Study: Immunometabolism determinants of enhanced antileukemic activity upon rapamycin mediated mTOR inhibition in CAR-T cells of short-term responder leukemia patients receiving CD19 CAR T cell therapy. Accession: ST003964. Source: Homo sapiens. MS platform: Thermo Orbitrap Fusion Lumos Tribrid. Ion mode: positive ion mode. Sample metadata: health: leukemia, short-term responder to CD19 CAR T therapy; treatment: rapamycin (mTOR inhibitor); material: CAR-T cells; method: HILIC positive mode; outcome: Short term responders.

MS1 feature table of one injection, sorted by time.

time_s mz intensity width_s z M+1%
667 226.9880 2.4e5 24 - -
667 247.0040 1.4e5 35 - -
668 124.0869 3.9e5 3 - -
668 208.0751 6.6e5 5 1 6
668 230.0572 3.0e5 4 - -
668 426.9877 2.3e5 18 - -
669 146.9804 1.5e6 9 - -
669 242.1152 1.4e6 5 1 10
669 264.0972 6.2e5 4 1 10
669 128.9535 4.9e5 9 - -
669 252.0390 1.9e5 5 - -
670 179.0353 1.4e6 39 - -
670 102.1277 6.6e5 5 - -
670 181.0335 5.9e5 39 - -
670 125.1073 5.4e5 4 - -
670 106.0862 4.6e5 6 - -
670 151.0965 3.1e5 16 - -
671 244.9541 3.2e5 16 - -
671 80.9479 3.0e5 23 - -
671 246.9511 1.3e5 14 - -
671 130.1590 3.3e5 20 - -
671 107.9668 1.3e5 42 - -
672 124.0869 4.5e5 9 - -
673 262.9816 8.0e5 48 - -
673 128.9535 5.1e5 19 - -
673 226.2109 1.4e5 39 - -
673 663.4530 1.6e5 47 - -
674 198.9955 1.2e5 5 - -
674 324.9214 1.2e5 32 - -
674 177.0135 1.2e5 5 - -
675 132.0654 2.1e5 2 - -
676 118.1227 1.5e6 37 - -
676 146.9804 1.5e6 4 - -
676 125.1073 5.9e5 7 - -
676 83.0604 1.4e6 17 - -
677 184.0945 8.0e5 5 1 9
677 222.0908 3.5e5 4 - -
677 90.0549 3.3e5 3 - -
677 244.0727 1.5e5 4 - -
677 134.0188 6.8e5 4 - -
677 298.0252 1.9e5 5 - -
679 154.0587 8.4e5 2 - -
679 136.0480 3.5e5 2 - -
679 176.0295 1.7e5 11 - -
680 154.0587 1.5e6 2 1 6
680 176.0407 1.2e6 5 1 5
680 140.0019 1.1e6 21 - -
680 90.0550 4.2e5 4 - -
680 258.0438 2.4e5 5 - -
680 427.1315 1.7e5 3 - -
680 329.0922 1.2e5 3 - -
680 136.0481 6.9e5 3 - -
680 146.0925 3.9e5 5 - -
680 82.9449 1.4e5 23 - -
682 264.0972 7.9e5 4 1 7
682 81.0447 5.3e5 25 - -
683 162.0087 2.3e5 46 - -
683 146.9804 1.5e6 5 - -
683 114.1026 4.5e5 7 1 9
684 83.0604 1.4e6 18 - -
684 242.9728 1.8e5 31 - -
685 225.2075 9.3e5 41 - -
685 124.0869 5.2e5 8 - -
685 213.0281 2.4e5 6 - -
686 169.0642 4.9e5 5 - -
686 130.1591 3.6e5 11 - -
686 191.0462 2.4e5 6 - -
686 139.1230 2.3e5 88 - -
686 122.0964 1.9e5 120 - -
686 403.0498 1.7e5 5 - -
686 253.1329 1.6e5 5 - -
686 389.1523 1.6e5 2 - -
686 279.0363 1.4e5 5 - -
686 152.0377 1.3e5 6 - -
686 455.1602 1.2e5 5 - -
687 321.0468 4.2e5 5 1 11
687 411.1342 3.3e5 4 1 13
687 455.0978 2.4e5 4 - -
687 433.1160 2.3e5 4 1 16
687 297.0026 1.5e5 5 - -
687 233.0359 1.3e5 4 - -
689 95.0604 2.6e5 33 - -
689 102.1278 7.1e5 11 - -
689 81.0447 5.0e5 3 - -
690 146.9804 1.5e6 15 - -
690 125.1074 6.5e5 20 - -
690 124.0870 5.1e5 8 - -
690 118.0611 1.3e5 4 - -
691 128.9535 4.1e5 16 - -
691 130.1590 3.6e5 4 1 14
691 302.9397 2.5e5 31 - -
692 81.0447 4.8e5 4 1 6
692 104.0706 3.2e5 2 - -
692 88.0757 1.6e5 32 - -
692 129.0659 2.7e5 5 - -
692 162.9070 1.4e5 42 - -
693 104.0707 5.1e5 4 - -
693 164.0294 2.7e5 11 - -
693 86.0601 1.8e5 6 - -
693 87.0441 1.6e5 6 - -
693 267.0092 1.2e5 15 - -
694 160.1332 7.2e5 5 1 8
694 120.0655 2.4e5 12 - -
695 134.0189 4.9e5 4 - -
695 216.0220 1.6e5 4 - -
695 117.0659 1.3e5 9 - -
695 298.0250 1.2e5 3 - -
695 74.0964 1.4e6 22 - -
697 247.0578 1.1e6 4 1 7
697 291.0218 7.3e5 4 1 8
697 118.0863 6.2e5 3 1 6
697 120.0032 4.6e5 2 - -
697 98.9842 1.4e5 5 - -
697 101.0597 1.3e5 5 - -
697 103.9554 1.2e5 127 - -
697 471.1574 1.2e5 6 - -
697 148.0427 7.8e5 4 - -
697 269.0398 7.3e5 4 1 7
697 413.0398 4.4e5 5 1 12
697 130.1591 3.5e5 10 - -
697 364.1205 1.2e5 4 - -
698 102.0372 1.2e5 4 - -
698 146.1176 1.1e6 2 - -
698 102.1277 6.6e5 11 - -
698 416.2127 1.5e5 5 - -
699 202.0063 3.0e5 5 - -
699 284.0095 2.8e5 7 - -
699 120.0032 1.4e6 5 - -
699 217.0173 1.4e5 5 - -
699 174.0138 1.2e5 20 - -
700 118.1227 1.5e6 10 - -
700 146.9804 1.4e6 5 - -
700 299.0204 1.9e5 4 - -
701 258.9802 1.3e5 21 - -
701 213.9621 1.3e5 8 - -
702 81.0447 4.8e5 9 - -
702 299.0649 2.8e5 5 - -
702 372.1862 1.9e5 6 - -
702 190.9927 1.3e5 4 - -
702 255.1010 1.4e6 4 1 7
702 277.0829 8.1e5 4 1 9
702 314.0848 1.8e5 4 - -
702 274.0922 1.5e5 4 - -
703 303.0681 1.2e6 4 1 7
703 325.0500 6.1e5 4 1 9
703 124.0870 5.4e5 13 - -
703 347.0317 3.9e5 4 1 14
704 74.0964 1.4e6 8 - -
704 86.0964 2.7e5 25 - -
704 222.0052 1.9e5 46 - -
704 241.0234 1.4e5 23 - -
705 74.0964 1.4e6 4 - -
705 146.9804 1.4e6 2 - -
705 106.0863 5.8e5 36 1 7
705 236.9984 2.7e5 21 - -
705 145.0608 1.5e5 5 - -
706 142.9481 3.2e5 27 - -
706 280.9543 3.2e5 57 - -
706 164.9300 2.8e5 40 - -
707 81.0447 4.7e5 4 - -
707 95.0604 2.2e5 97 - -
707 84.0443 2.7e5 2 - -
709 81.0447 4.6e5 4 - -
709 338.0507 2.4e5 3 - -
710 184.0734 6.5e5 4 - -
710 226.0841 5.8e5 8 - -
710 362.0952 4.5e5 5 1 17
710 118.0863 3.6e5 12 - -
710 356.0783 3.4e5 5 - -
710 506.1015 1.6e5 5 - -
710 374.0508 1.6e5 5 - -
710 154.0443 1.2e5 5 - -
710 163.0714 1.2e5 11 - -
710 75.0998 1.2e5 48 - -
710 492.6688 3.9e5 3 2 39
710 86.0964 3.3e5 14 - -
710 408.6434 2.8e5 3 - -
710 405.6350 2.6e5 2 - -
710 248.0660 2.5e5 4 - -
710 361.1091 2.5e5 3 - -
710 124.9997 2.0e5 5 - -
710 460.0989 2.0e5 5 - -
710 489.6603 1.9e5 3 - -
710 595.1534 1.8e5 2 - -
710 705.2462 1.3e5 2 - -
711 221.5669 2.8e5 3 - -
711 259.1072 2.8e5 4 - -
711 445.1346 2.6e5 3 - -
711 80.0495 2.2e5 7 - -
711 532.1690 1.3e5 5 - -
711 98.9841 1.3e5 5 - -
711 79.0416 1.2e5 7 - -
711 468.6222 1.2e5 3 - -
711 610.1790 1.1e5 6 - -
711 442.1261 4.7e5 5 - -
711 426.1615 3.1e5 3 - -
711 400.0508 2.7e5 6 - -
711 380.0173 1.7e5 5 - -
711 400.6085 1.4e5 5 - -
711 409.5951 1.2e5 3 - -
712 101.0709 5.1e5 6 - -
712 152.0318 3.4e5 7 - -
712 616.1939 3.0e5 5 - -
712 148.0734 2.8e5 6 - -
712 359.1245 1.2e5 9 - -
712 465.0961 1.2e5 2 - -
712 151.0478 4.6e5 6 - -
712 315.1278 3.5e5 5 - -
712 166.0532 2.8e5 10 - -
712 245.0446 2.7e5 9 - -
712 188.0352 1.4e5 8 - -
712 464.0903 1.2e5 4 - -
712 205.1296 1.2e5 5 - -
713 331.0926 6.0e5 6 1 16
713 527.1420 4.3e5 5 1 19
713 353.0743 4.1e5 7 - -
713 106.0498 3.4e5 2 - -
713 349.0652 2.8e5 6 - -
713 263.0173 2.0e5 9 - -
713 521.1252 1.7e5 6 - -
713 185.0323 1.4e5 8 - -
714 359.0913 1.4e6 6 1 11
714 337.1095 7.4e5 5 1 14
714 371.0470 4.1e5 6 1 15
714 273.0431 1.6e5 7 - -
714 207.0142 1.4e5 9 - -
714 118.1227 1.4e6 30 - -
714 74.0964 1.4e6 10 - -
714 83.0604 1.3e6 20 - -
714 226.0501 2.9e5 9 - -
714 267.0265 2.4e5 10 - -
714 375.0390 1.3e5 6 - -
715 486.1684 1.3e5 4 - -
715 284.9992 1.2e5 10 - -
715 102.1277 6.6e5 6 - -
715 318.0649 2.2e5 4 - -
715 310.9993 1.9e5 6 - -
717 106.0499 7.7e5 5 - -
717 383.1160 4.3e5 3 - -
717 150.0138 4.1e5 6 - -
717 279.0388 1.8e5 4 - -
717 199.0439 1.4e5 4 - -
717 106.0863 6.7e5 12 - -
717 299.0649 2.3e5 5 - -
717 220.0194 2.1e5 4 - -
718 255.1010 1.1e6 5 1 10
718 277.0830 5.2e5 5 1 11
718 87.0552 3.1e5 2 - -
718 345.0757 2.3e5 5 - -
719 146.9804 1.3e6 7 - -
719 81.0447 4.5e5 8 - -
719 309.0783 1.3e5 4 - -
720 331.0602 6.1e5 5 1 10
720 325.0432 2.3e5 9 - -
720 343.0159 2.1e5 9 - -
720 296.9838 1.7e5 5 - -
720 259.0277 1.5e5 11 - -
721 87.0553 6.8e5 3 - -
721 134.0641 4.1e5 9 1 16
721 231.0290 2.7e5 12 - -
721 303.0614 2.7e5 9 - -
721 212.0343 1.3e5 12 - -
721 124.0869 4.7e5 2 - -
721 321.0341 1.9e5 9 - -
721 88.0393 1.4e5 10 - -
722 106.0863 7.2e5 8 - -
722 155.0428 5.3e5 6 - -
722 414.0625 4.9e5 5 1 10
722 392.0804 2.4e5 5 - -
722 198.0527 1.0e6 4 1 6
722 195.0030 6.8e5 4 - -
722 453.1009 5.6e5 4 1 14
722 475.0826 4.5e5 4 1 12
722 431.1189 4.3e5 4 1 12
722 116.0343 3.3e5 9 - -
722 497.0646 3.3e5 4 1 10
722 386.0635 3.0e5 4 - -
722 229.1184 2.1e5 15 - -
722 404.0363 1.6e5 4 - -
722 98.9842 1.5e5 5 - -
722 184.0370 1.5e5 5 - -
722 254.0192 1.3e5 4 - -
723 125.1074 5.8e5 4 - -
723 365.1053 4.1e5 6 1 14
723 314.0314 1.9e5 4 - -
723 426.0184 1.9e5 5 - -
723 408.0456 1.3e5 5 - -
723 81.0447 4.6e5 4 - -
723 249.0017 2.4e5 12 - -
724 198.0850 4.4e5 6 1 7
725 102.1277 6.5e5 7 - -
725 176.1031 5.9e5 5 1 7
725 159.0765 3.0e5 7 - -
725 270.9836 1.2e5 12 - -
725 253.0109 2.6e5 12 - -
725 216.0278 1.6e5 34 - -
726 220.0670 1.3e5 5 - -
726 124.0870 4.8e5 6 - -
727 486.1685 8.2e5 5 1 18
727 508.1504 4.8e5 5 1 19
727 81.0447 4.2e5 8 - -
727 141.9834 2.9e5 19 - -
728 241.0235 1.7e5 9 - -
728 282.9498 1.6e5 24 - -
728 236.9984 3.0e5 9 - -
729 139.9879 8.1e5 36 - -
729 124.0869 4.4e5 4 - -
729 214.9693 1.5e5 5 - -
729 146.9804 1.2e6 8 - -
729 202.9942 3.1e5 31 - -
729 98.9752 1.4e5 30 - -
730 333.0865 1.1e5 17 - -
731 83.0604 1.2e6 2 - -
731 74.0964 1.4e6 33 - -
731 106.0863 7.1e5 4 - -
731 414.0162 2.0e5 9 - -
731 104.0706 1.2e5 21 - -
732 427.0438 2.9e5 9 1 22
732 403.9900 2.1e5 8 - -
732 485.9931 1.2e5 9 - -
732 695.1326 3.0e5 6 1 29
732 717.1143 2.6e5 7 1 27
732 468.0200 2.0e5 9 - -
732 408.0083 1.3e5 8 - -
733 98.9842 3.5e5 4 - -
733 542.0657 3.2e5 5 1 15
733 386.0263 1.5e5 8 - -
733 564.0474 1.5e5 7 - -
734 106.0863 7.2e5 5 - -
734 216.9850 5.5e5 9 - -
734 118.0863 2.5e5 28 - -
734 195.0030 1.9e5 9 - -
734 173.0210 5.0e5 8 - -
734 446.0384 1.6e5 9 - -
735 86.0964 2.3e5 84 - -
735 122.0812 3.7e5 36 - -
736 175.0013 2.8e5 33 - -
737 141.0053 1.3e5 42 - -
737 83.0604 1.3e6 47 - -
737 104.9923 1.2e6 4 - -
737 130.1591 3.7e5 28 - -
737 133.0606 3.4e5 2 - -
737 252.0198 3.2e5 81 - -
737 176.9968 1.2e5 24 - -
737 139.0180 1.2e5 31 - -
738 102.1277 6.9e5 5 - -
738 141.9834 3.2e5 8 - -
738 364.0653 1.5e5 9 - -
738 158.0125 5.6e5 32 1 7
738 165.0509 5.4e5 54 - -
738 81.0447 3.8e5 6 - -
738 97.0284 3.2e5 6 - -
738 175.9853 2.3e5 33 - -
738 97.9913 1.8e5 29 - -
738 291.9762 1.2e5 19 - -
738 199.9989 1.2e5 33 - -
739 347.0251 1.2e6 7 1 11
739 369.0069 8.5e5 6 1 10
739 157.9746 8.0e5 34 - -
739 159.9700 2.9e5 34 - -
739 404.0166 1.2e5 5 - -
739 125.1074 6.3e5 18 - -
739 206.0594 2.7e5 5 - -
739 202.0001 2.4e5 24 - -
739 390.9890 1.5e5 5 - -
739 154.0050 1.3e5 30 - -
740 200.0230 7.2e5 32 - -
740 81.0447 4.0e5 8 - -
740 164.9300 1.6e5 7 - -
740 297.9913 1.4e5 10 - -
741 180.9785 6.7e5 29 - -
741 289.9808 3.1e5 22 - -
741 255.0646 2.1e5 4 - -
741 267.1123 1.9e5 5 - -
741 294.0059 1.7e5 20 - -
741 330.9572 1.4e5 19 - -
741 154.9774 1.2e5 17 - -
741 102.1277 6.5e5 4 - -
742 192.0244 1.1e6 3 - -
742 106.0863 7.4e5 5 1 6
742 371.0362 5.1e5 3 - -
742 262.9070 4.4e5 2 - -
742 333.0606 3.4e5 2 - -
742 227.0341 3.3e5 3 - -
742 228.0198 2.2e5 70 - -
742 152.0473 2.2e5 39 - -
742 264.0013 1.9e5 2 - -
742 305.9665 1.8e5 3 - -
742 170.0924 1.8e5 3 - -
742 312.1167 1.8e5 2 - -
742 247.0939 1.5e5 11 - -
742 466.9834 1.2e5 2 - -
742 142.9482 1.0e6 3 - -
742 351.0332 5.4e5 3 - -
742 290.0015 4.7e5 3 - -
742 194.1176 4.1e5 175 - -
742 290.1349 4.0e5 3 1 14
742 324.9282 3.9e5 2 - -
742 283.9844 3.5e5 3 - -
742 373.0151 3.1e5 2 - -
